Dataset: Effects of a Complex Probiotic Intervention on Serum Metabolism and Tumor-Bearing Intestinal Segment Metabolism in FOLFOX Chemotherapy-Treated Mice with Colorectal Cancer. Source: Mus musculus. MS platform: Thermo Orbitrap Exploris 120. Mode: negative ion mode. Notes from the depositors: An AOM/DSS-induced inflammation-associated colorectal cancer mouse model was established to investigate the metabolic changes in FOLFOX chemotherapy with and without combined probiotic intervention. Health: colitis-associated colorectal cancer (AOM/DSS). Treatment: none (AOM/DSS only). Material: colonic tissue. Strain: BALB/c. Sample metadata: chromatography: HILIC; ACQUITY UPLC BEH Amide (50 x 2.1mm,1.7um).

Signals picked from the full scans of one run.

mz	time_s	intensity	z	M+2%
136.891	80	2.2e6	-	-
236.004	80	1.3e6	1	11
117.055	81	5.3e6	1	-
202.108	81	1.7e6	1	-
514.282	82	2.4e7	1	4
377.256	82	2.2e6	1	34
87.008	82	2.1e6	-	-
404.275	82	1.7e6	1	-
181.036	84	1.3e6	-	-
130.014	85	2.1e6	1	-
167.020	86	5.6e6	1	-
209.031	86	3.9e6	1	-
116.928	86	2.1e6	-	-
103.035	89	2.6e7	-	-
245.012	89	8.1e6	1	4
157.036	89	7.1e6	1	-
141.016	89	4.8e6	-	-
102.038	89	4.4e6	-	-
300.038	89	3.9e6	-	-
196.047	89	2.9e6	1	-
243.170	89	1.8e6	1	-
98.024	90	6.3e7	1	-
283.263	91	3.7e6	-	-
146.965	93	3.6e6	-	-
141.016	93	5.5e6	-	-
139.984	95	5.8e6	-	-
183.082	96	1.2e7	1	-
874.662	96	1.5e6	1	16
467.300	96	1.5e6	1	-
871.689	97	3.2e6	1	11
869.672	97	3.2e6	1	-
872.647	97	1.3e6	1	-
117.055	99	3.9e6	1	-
155.001	100	1.4e6	-	-
298.069	101	1.1e7	1	31
792.578	101	2.2e6	1	-
325.087	102	2.9e7	1	2
190.054	102	1.0e7	1	5
789.610	102	3.5e6	1	8
787.594	102	1.5e6	1	-
